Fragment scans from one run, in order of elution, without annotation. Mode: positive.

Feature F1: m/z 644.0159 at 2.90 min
    644.0117 100
    641.0096 15
    396.8601 14
    622.0467 12
    412.4980 12
    494.5156 9
    249.8938 8
    377.6761 8
    406.8846 8
    545.5202 8
    561.5046 8
    458.8766 8
    438.9547 7
    522.0504 7
    544.4248 7
    250.9051 7
    278.0519 7
    356.0083 7
    400.9182 7
    411.0318 7
    449.4048 7
    485.9545 7
    581.5930 7
    592.3487 7
    379.2022 6
    488.5124 6
    634.2559 6
    498.9910 6

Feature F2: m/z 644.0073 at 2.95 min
    644.0067 100
    641.0123 12
    524.5266 9
    582.1340 7
    274.9329 7
    602.6662 7
    610.1210 7
    162.0188 7
    623.0296 7
    282.1761 6
    329.0831 6
    443.1508 6
    602.0101 6
    565.9943 6
    642.0427 6
    237.0179 6
    506.1122 5
    622.0110 5
    341.9995 5
    406.8757 5
    377.0189 5
    454.4509 5
    164.9292 5
    185.0866 5
    200.8999 5
    306.0298 5
    519.5806 5
    154.0578 5

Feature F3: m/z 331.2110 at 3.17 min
    331.2121 100
    149.0589 33
    329.1937 11
    193.0461 4
    308.9012 4
    171.0124 3
    260.0460 3
    307.9972 3
    226.9322 3
    305.0946 3
    214.8799 3
    272.0220 3
    235.1375 3
    292.0690 3
    208.1043 2
    211.0306 2
    287.9084 2
    105.0365 2
    161.0096 2
    116.0002 2
    183.0970 2
    265.0702 2
    288.9619 2
    141.9875 2

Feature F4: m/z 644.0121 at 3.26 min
    644.0142 100
    641.0019 11
    466.8432 9
    338.0302 6
    470.2101 6
    323.1539 6
    329.9871 6
    622.0139 6
    400.9936 5
    196.9937 5
    517.1534 5
    314.8410 5
    343.0165 5
    350.8667 5
    462.9029 5
    528.6431 5
    217.0401 5
    558.0876 5
    158.9256 4
    255.9171 4
    302.0085 4
    580.9610 4
    635.5587 4
    368.9911 4
    432.9552 4
    538.0277 4
    196.1062 4
    313.2086 4

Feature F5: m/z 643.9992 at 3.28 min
    644.0077 100
    451.9864 12
    641.0018 11
    477.9895 8
    622.0452 8
    198.1144 7
    337.2086 7
    243.9311 6
    599.7814 6
    602.0322 6
    517.4394 6
    338.2175 6
    560.8835 5
    568.5076 5
    598.1212 5
    547.7243 5
    270.9863 5
    552.1616 5
    527.5579 5
    530.1044 5
    581.7241 5
    621.9000 5
    229.1465 5
    258.8903 5
    284.1504 5
    497.5139 5
    526.9249 5
    528.2706 5

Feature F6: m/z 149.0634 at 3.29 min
    149.0625 100
    105.0317 18
    139.0514 11
    84.0438 7
    122.0183 6
    119.0473 5
    121.0127 4

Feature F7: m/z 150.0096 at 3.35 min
    126.0143 100
    105.0348 81
    147.0246 77
    128.0249 44
    140.9485 40
    110.9748 37
    143.9972 35
    150.0133 33

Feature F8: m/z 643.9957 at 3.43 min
    448.0619 100
    544.9562 100
    192.8958 83
    602.0056 80
    566.1906 76
    318.0135 71
    337.1929 68
    641.3649 68
    179.0107 66
    314.1751 66
    323.0063 66
    345.9460 66
    595.5168 66
    610.2045 66
    622.0233 66
    247.9811 61
    320.9948 61
    389.1411 61
    420.7909 61
    491.0424 61
    531.7014 61
    548.4996 61
    151.1459 59
    235.1211 59
    285.0769 59
    341.0184 59
    412.2063 59
    582.9131 59

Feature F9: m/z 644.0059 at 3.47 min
    644.0132 100
    530.1904 9
    458.1484 7
    263.8951 7
    305.9425 6
    430.9604 6
    344.0016 6
    104.1055 6
    341.0000 5
    341.1418 5
    556.0206 5
    204.9709 5
    552.6426 5
    427.4108 5
    514.9091 5
    570.8917 5
    583.5669 5
    424.3254 4
    501.7667 4
    526.1824 4
    480.0015 4
    237.9864 4
    282.9349 4
    259.0278 4
    295.2080 4
    398.9308 4
    544.2239 4
    642.2156 4

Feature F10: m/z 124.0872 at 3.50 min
    124.0871 100
    124.0399 19
    124.1275 9
    123.0807 8
    123.0952 6
    123.0609 5

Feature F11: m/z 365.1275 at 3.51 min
    363.1769 100
    350.9848 89
    157.0243 72
    275.0691 66
    85.0269 62
    278.9294 62
    341.2455 62
    182.9635 60
    187.0450 60
    314.9869 57
    117.0879 55
    173.1198 55
    115.0730 53
    286.0620 53
    298.9712 53
    307.2214 53
    201.0913 51
    275.9654 51
    311.1573 51
    308.0756 49
    329.9096 49
    97.9886 47
    201.0005 45
    295.0691 45
    308.9025 45
    320.9496 45
    249.0462 43
    309.1574 43

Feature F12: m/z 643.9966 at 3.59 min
    641.3540 100
    399.8463 62
    238.9659 60
    203.0991 57
    558.1797 52
    456.0336 43
    338.0310 42
    637.4352 40
    491.1638 38
    217.0519 37
    219.1182 37
    379.3060 37
    458.1602 37
    551.9412 37
    319.1931 34
    333.8921 34
    534.9619 34
    138.0711 32
    388.9818 32
    407.1277 32
    636.9852 32
    129.1036 31
    136.9187 31
    288.0412 31
    185.0208 29
    219.0117 29
    286.0161 29
    368.8820 29

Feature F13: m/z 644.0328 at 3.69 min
    497.9468 100
    318.1771 78
    185.9610 67
    408.0239 67
    585.5996 61
    596.1908 61
    163.0425 59
    333.1989 55
    390.8125 55
    484.5887 55
    558.9783 55
    90.9765 53
    569.0576 53
    626.1578 53
    640.9900 51
    509.4358 49
    380.1464 47
    382.3201 47
    462.8601 47
    180.0469 45
    286.8750 45
    572.7039 45
    286.0856 43
    507.9308 43
    523.1191 43
    532.1729 43
    199.0276 41
    251.0618 41

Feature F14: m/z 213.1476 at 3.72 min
    213.1482 100
    159.0107 10
    170.0387 10
    170.9328 10
    95.0492 9
    152.1101 9
    143.9977 9
    147.9951 9
    128.0283 8
    158.0219 8
    191.0191 8
    199.1725 8
    112.9940 7
    179.1091 7
    105.0318 7
    179.0370 7
    85.1014 6
    149.0547 6
    153.1049 6
    84.0407 5
    125.9876 5
    201.1080 5

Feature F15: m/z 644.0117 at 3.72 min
    644.0098 100
    239.0061 12
    275.9583 9
    326.0627 9
    189.0126 9
    245.1131 9
    257.0373 9
    527.1271 9
    548.4755 9
    544.2792 8
    641.2074 8
    535.4901 8
    565.8833 8
    641.4767 8
    605.1990 7
    338.9325 7
    374.0667 7
    459.2145 7
    499.8551 7
    512.2956 7
    529.1705 7
    492.9805 7
    435.9076 7
    500.1765 7
    584.0131 7
    596.7062 7
    123.9938 6
    560.1002 6

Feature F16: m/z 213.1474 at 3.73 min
    213.1472 100
    143.9977 18
    98.0239 14
    151.9231 9
    157.0114 9
    98.0978 8
    165.0119 8
    196.1358 8
    117.9693 7
    171.0380 7
    125.0931 6
    126.9899 6
    165.0979 6
    206.0546 6
    158.9198 6
    208.9955 6
    84.9585 6
    139.0066 6
    105.0941 5
    149.0687 5

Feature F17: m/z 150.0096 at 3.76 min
    105.0338 100
    118.0282 34
    129.0331 30
    128.0168 25
    98.0160 25
    132.0045 18
    133.9503 17
    80.9931 16
    122.0176 16
    84.9588 16
    109.0337 13

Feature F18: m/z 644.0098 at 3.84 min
    644.0121 100
    470.0068 12
    641.0019 12
    194.0105 10
    458.8633 10
    335.8798 9
    419.7978 9
    489.4671 9
    387.3898 8
    502.3865 8
    573.9596 8
    595.1671 8
    451.0462 7
    485.1006 7
    562.4326 7
    600.9466 7
    169.0197 7
    437.8516 7
    625.0388 6
    448.9242 6
    561.6647 6
    340.8048 6
    525.5507 6
    594.9218 6
    366.6778 6
    391.1644 6
    175.9597 5
    260.9762 5

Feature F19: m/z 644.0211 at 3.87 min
    644.0129 100
    507.5651 9
    506.0466 8
    595.6496 8
    482.9449 8
    580.0384 8
    641.0179 8
    347.0178 7
    425.2802 7
    602.0204 7
    283.9520 7
    592.4769 7
    257.1195 7
    361.0150 6
    346.0222 6
    501.1030 6
    538.8637 6
    505.5920 6
    505.3980 6
    562.6736 6
    223.9947 5
    269.1309 5
    317.0719 5
    565.7814 5
    603.0038 5
    345.0028 5
    414.9886 5
    218.9549 5

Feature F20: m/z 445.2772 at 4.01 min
    445.2792 100
    268.8802 17
    359.1853 17
    373.0865 17
    99.9875 16
    289.1511 16
    305.0584 16
    181.1056 15
    303.1958 15
    299.0128 15
    159.0001 14
    423.4744 14
    241.1991 14
    425.3111 13
    220.0826 13
    280.0142 13
    180.9707 12
    302.0740 12
    443.3264 12
    134.0072 11
    192.8802 11
    209.0363 11
    414.8048 11
    237.2956 11
    371.2500 10
    389.1030 10
    418.8752 10
    348.9154 9

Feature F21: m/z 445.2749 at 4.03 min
    445.2744 100
    443.3319 15
    429.0722 10
    179.0055 10
    125.0373 9
    213.0336 8
    204.0971 8
    347.0696 8
    424.4699 8
    95.0478 8
    244.9474 8
    272.9260 8
    337.0883 8
    332.4134 7
    147.1196 7
    173.1607 7
    372.1403 7
    389.1461 6
    239.0431 6
    253.1400 6
    380.0850 6
    282.9421 6
    318.8794 6
    175.1328 5
    213.1548 5
    386.4509 5
    269.0106 5
    322.2334 5

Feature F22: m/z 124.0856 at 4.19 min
    124.0875 100
    121.0264 5
    83.0616 4
    113.9546 4
    84.9571 3

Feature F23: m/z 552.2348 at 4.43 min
    529.2141 100
    413.2363 77
    530.2186 42
    493.1984 24
    511.2045 20
    513.1901 13
    347.9064 12
    431.2439 12
    494.2025 12
    337.1030 11
    105.0228 11
    136.0817 11
    415.2350 10
    458.0089 10
    492.6641 10
    525.0845 9
    346.9793 9
    493.1523 9
    143.9931 9
    303.1931 9
    378.0263 9
    459.7784 9
    538.6405 9
    170.9581 8
    330.1525 8
    97.0632 8
    148.1202 8
    474.1595 8

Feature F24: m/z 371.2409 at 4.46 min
    371.2408 100
    355.2655 18
    173.1289 17
    328.9947 15
    175.1552 10
    97.1043 10
    147.1224 9
    189.1674 9
    336.0597 9
    134.0115 9
    227.1755 8
    247.1749 8
    304.9288 8
    259.0503 8
    337.2522 7
    295.2301 7
    91.0409 7
    120.9774 7
    130.0643 7
    245.9521 7
    329.2028 7
    161.1352 6
    227.1494 6
    244.9227 6
    262.9497 6
    159.1154 6
    274.0249 6
    197.1554 6

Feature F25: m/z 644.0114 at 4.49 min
    644.0139 100
    349.0583 12
    419.1882 12
    381.2488 8
    543.2839 8
    576.0074 8
    168.0455 7
    497.9736 7
    580.0727 7
    414.0110 7
    251.1550 7
    468.7905 7
    597.0023 6
    164.9232 6
    564.0976 6
    532.9988 6
    641.0197 6
    323.1410 6
    395.2267 6
    528.2442 6
    337.1104 5
    431.1003 5
    135.0849 5
    148.0575 5
    535.7966 5
    596.0192 5
    600.9964 5
    605.9318 5

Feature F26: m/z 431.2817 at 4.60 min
    431.2770 100
    337.8781 19
    331.0090 8
    331.2129 8
    220.0223 7
    115.9950 6
    83.0839 5
    230.9040 5
    147.1175 5
    292.2185 5
    211.9796 4
    286.9469 4
    414.9979 4
    429.3134 4
    358.0087 4
    398.8647 4
    304.9544 4
    348.8442 4
    421.4265 4
    310.0804 4
    384.2060 4
    247.9372 3
    253.8448 3
    365.1275 3
    372.9260 3
    395.0346 3
    224.0401 3
    285.9562 3

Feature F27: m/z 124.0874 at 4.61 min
    124.0866 100
    100.9429 5

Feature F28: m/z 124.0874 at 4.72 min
    124.0876 100
    98.0281 8
    120.0139 7

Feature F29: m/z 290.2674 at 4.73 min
    242.2456 100
    228.0014 97
    118.0859 60
    81.0708 58
    116.0732 54
    251.0953 53
    272.1087 51
    140.0112 47
    244.2464 47
    122.0815 46
    96.9567 42
    150.1390 42
    174.9856 42
    224.9684 40
    206.0091 39
    230.1413 39
    165.0103 37
    249.1433 37
    97.9928 33
    157.0179 33
    202.9650 33
    288.2833 33
    116.9819 30
    181.0143 28
    272.2667 28

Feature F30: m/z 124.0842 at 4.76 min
    124.0871 100
    83.0589 3

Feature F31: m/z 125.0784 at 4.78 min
    84.9582 100
    102.9670 30
    85.0314 13
    79.0541 12
    116.9528 11

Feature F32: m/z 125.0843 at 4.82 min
    84.9602 100
    102.9703 15
    83.0617 8
    108.0455 8

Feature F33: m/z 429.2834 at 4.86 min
    429.2856 100
    391.3237 14
    379.9226 12
    371.9558 11
    378.8765 10
    83.0849 9
    244.9612 9
    356.7285 9
    226.9574 8
    336.0284 7
    246.9270 7
    237.9059 7
    307.1869 7
    315.8718 7
    360.2041 7
    96.9587 6
    336.2295 6
    387.2391 6
    390.4229 6
    414.3033 6
    210.9214 6
    386.9826 6
    168.0437 6
    194.9829 6
    241.0416 6
    315.2377 6
    81.0686 5
    343.2583 5

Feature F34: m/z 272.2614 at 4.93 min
    272.2614 100
    189.0119 8
    237.0086 7
    238.9723 7
    249.0710 6
    225.2195 6
    192.0204 6
    258.9143 6
    132.9885 5
    214.9150 5
    214.9700 5
    197.0268 5
    217.1255 5
    230.1388 5
    214.9884 5
    149.0116 4
    170.9413 4
    210.9198 4
    225.1061 4
    183.1192 4
    192.9408 4
    203.0680 4
    251.0611 4
    80.9468 4
    255.2487 4
    104.0688 4
    263.0771 4
    209.0381 3

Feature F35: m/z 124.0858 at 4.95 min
    124.0869 100
    102.9701 3
    113.9604 3
    83.0610 2
    84.9640 2
    109.0537 2
    108.0497 2

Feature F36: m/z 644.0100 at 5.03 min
    644.0137 100
    635.9940 17
    640.9889 12
    372.9355 10
    585.2669 10
    516.0137 9
    361.0680 9
    269.9482 8
    279.1227 8
    299.1440 8
    483.0638 7
    216.0143 7
    521.2315 7
    593.0747 7
    201.1223 7
    465.0915 7
    295.1343 6
    472.9277 6
    605.9941 6
    259.8899 6
    594.7492 6
    271.9061 6
    334.9134 6
    363.0895 6
    460.9300 6
    322.9441 5
    378.1879 5
    479.1760 5

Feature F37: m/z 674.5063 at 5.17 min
    674.5092 100
    291.2105 34
    184.0719 28
    631.9566 26
    366.3802 22
    653.2681 18
    333.1629 18
    456.4706 17
    159.1363 16
    300.9283 16
    561.3849 16
    460.1247 16
    111.0793 15
    233.1794 15
    305.0336 15
    664.1785 15
    292.2144 15
    609.1343 15
    124.9975 14
    175.1324 14
    269.2674 14
    364.9391 14
    581.4406 14
    155.8818 13
    234.0596 13
    430.8382 12
    537.5378 12
    609.5600 12

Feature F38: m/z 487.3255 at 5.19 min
    487.3258 100
    162.1127 29
    198.0153 12
    409.1524 11
    469.2820 11
    473.1891 11
    363.1273 10
    467.2565 9
    470.2825 9
    417.0262 9
    309.1130 8
    432.0188 8
    179.0157 8
    299.2495 7
    359.8959 7
    338.8977 7
    99.0413 7
    302.9900 7
    169.0322 7
    261.1118 7
    422.9998 7
    464.0150 7
    398.0282 6
    445.2602 6
    368.9283 6
    399.8427 6
    444.9734 6
    99.9847 6

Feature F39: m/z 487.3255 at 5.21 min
    487.3231 100
    468.2814 14
    177.0250 12
    162.1165 10
    301.2341 10
    332.8412 9
    337.1620 9
    485.3086 9
    421.9660 9
    171.0832 8
    369.0694 8
    448.7838 8
    409.2140 8
    381.9544 7
    411.0860 7
    458.8246 7
    470.0955 7
    485.3448 7
    211.1267 7
    247.1675 7
    273.0517 7
    445.2704 7
    456.5282 7
    290.0362 6
    409.1326 6
    446.2728 6
    209.9461 6
    239.0085 6

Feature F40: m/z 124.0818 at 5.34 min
    84.0571 100
    83.0577 69
    95.0843 69

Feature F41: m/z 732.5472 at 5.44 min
    732.5506 100
    175.1341 91
    117.0903 67
    184.0697 51
    397.9906 39
    248.9141 33
    358.0371 32
    445.2884 32
    377.0510 30
    294.0956 28
    437.3175 27
    491.7756 27
    147.1085 26
    467.3274 25
    475.9405 25
    531.4651 25
    584.1404 25
    718.6819 24
    534.8261 23
    449.5478 22
    605.3823 22
    672.9681 22
    689.9561 22
    708.3707 22
    152.0244 21
    219.1725 21
    264.2712 20
    464.0540 20

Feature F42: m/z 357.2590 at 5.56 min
    357.2610 100
    215.9831 15
    355.2798 15
    260.9765 12
    348.0135 10
    355.1877 10
    311.1916 10
    275.9626 9
    282.9813 9
    158.0237 8
    208.9697 8
    316.8991 8
    147.0433 7
    314.9922 7
    334.8210 7
    133.0069 7
    327.0480 7
    117.0923 6
    299.1636 6
    338.0897 6
    339.2456 5

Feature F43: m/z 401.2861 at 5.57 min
    401.2882 100
    366.2997 10
    306.2850 8
    115.9649 6
    377.0090 6
    338.9303 5
    391.0336 5
    384.3035 5
    399.0706 5
    375.0170 5
    347.9921 4
    361.0081 4
    296.2856 4
    378.9959 4
    297.1405 4
    275.1240 3
    348.2967 3
    172.9464 3
    220.0215 3
    386.3191 3
    157.0731 3
    84.9575 3
    133.0873 3
    167.0886 3
    307.9405 3
    236.9293 3
    399.3112 3
    117.9583 3

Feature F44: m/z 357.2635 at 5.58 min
    357.2633 100
    355.2774 20
    149.0642 8
    236.1194 8
    245.9340 8
    288.0491 8
    319.2016 8
    238.9111 6
    278.8821 6
    134.9645 6
    327.9274 6
    143.0005 6
    202.0371 6
    118.0324 5
    158.9648 5
    220.8827 5
    286.0404 5
    340.2184 5
    177.0174 5
    305.2357 5
    310.1078 5
    332.3090 5
    203.0214 5
    223.1638 5
    339.6691 4

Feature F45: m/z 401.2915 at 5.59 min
    401.2870 100
    399.3093 17
    384.3131 15
    280.9707 8
    162.1168 7
    276.2804 7
    399.2600 7
    133.0605 7
    148.9004 6
    341.1372 5
    330.1469 5
    393.9682 5
    86.0993 5
    108.0463 5
    366.2758 5
    127.0069 4
    340.8638 4
    378.9926 4
    389.1674 4
    143.0870 4
    161.0417 4
    247.9339 4
    257.0475 4
    341.2198 4
    82.9398 4
    249.0310 4
    339.2269 4
    340.9741 4

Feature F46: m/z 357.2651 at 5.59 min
    357.2624 100
    95.0175 9
    112.9223 8
    215.0255 8
    281.1485 7
    81.0680 7
    221.1564 7
    202.8783 6
    225.1829 6
    253.9986 6
    337.2104 6
    125.0672 6
    355.2131 6
    283.1683 5
    311.9795 5
    140.0607 5
    288.8908 5
    154.0163 5

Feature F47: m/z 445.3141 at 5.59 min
    445.3123 100
    421.0569 11
    132.9883 10
    216.9909 9
    243.1704 9
    286.1888 8
    279.0363 8
    82.9488 8
    174.0127 8
    257.2449 8
    288.9975 8
    360.1402 7
    408.0739 7
    173.1859 7
    179.0378 7
    285.9574 7
    370.1061 7
    279.1242 6
    343.2028 6
    402.2547 6
    407.0639 6
    111.1176 6
    236.0604 6
    293.8888 6
    143.0891 6
    342.9736 5
    344.2081 5
    370.7493 5

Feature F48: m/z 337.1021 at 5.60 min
    337.1047 100
    149.0670 5
    324.7239 4
    175.9700 4
    281.9672 4
    245.9922 4
    315.8866 4
    177.1078 3
    186.9256 3
    313.2123 3
    131.9743 3
    139.1133 3
    292.7367 3
    234.9319 2
    257.2185 2
    270.2480 2
    213.1125 2
    123.0841 2
    143.9940 2
    224.9464 2

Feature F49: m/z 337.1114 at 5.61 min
    142.9495 100
    246.0300 73
    176.0717 68
    229.0536 68
    154.9223 64
    331.1961 64
    202.0548 59
    290.2090 55
    89.0514 52
    148.1165 52
    331.1697 48
    195.1153 41
    217.0039 36

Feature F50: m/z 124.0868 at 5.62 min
    124.0864 100
    113.0481 8

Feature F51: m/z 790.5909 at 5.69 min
    184.0726 100
    790.5806 59
    788.6628 25
    787.6569 21
    787.6017 20
    787.7012 19
    415.0089 16
    645.0014 15
    788.2619 15
    168.0427 14
    627.2407 13
    363.0193 13
    611.1034 12
    630.6287 12
    746.4421 11
    210.0359 11
    99.0778 11
    337.1016 11
    217.1283 10
    437.0694 10
    511.1846 10
    775.5366 10
    311.1208 10
    719.5176 10
    150.9900 9
    561.2433 9
    607.8910 9
    761.1018 9

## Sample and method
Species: Homo sapiens
Mass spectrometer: impact
Run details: clinical group: healthy; material: feces; extract: ethanol-water (9:1); time: day 0; method: C18 reverse phase, ESI positive, Maxis Impact HD
Study: Malawi Legume Study
Accession: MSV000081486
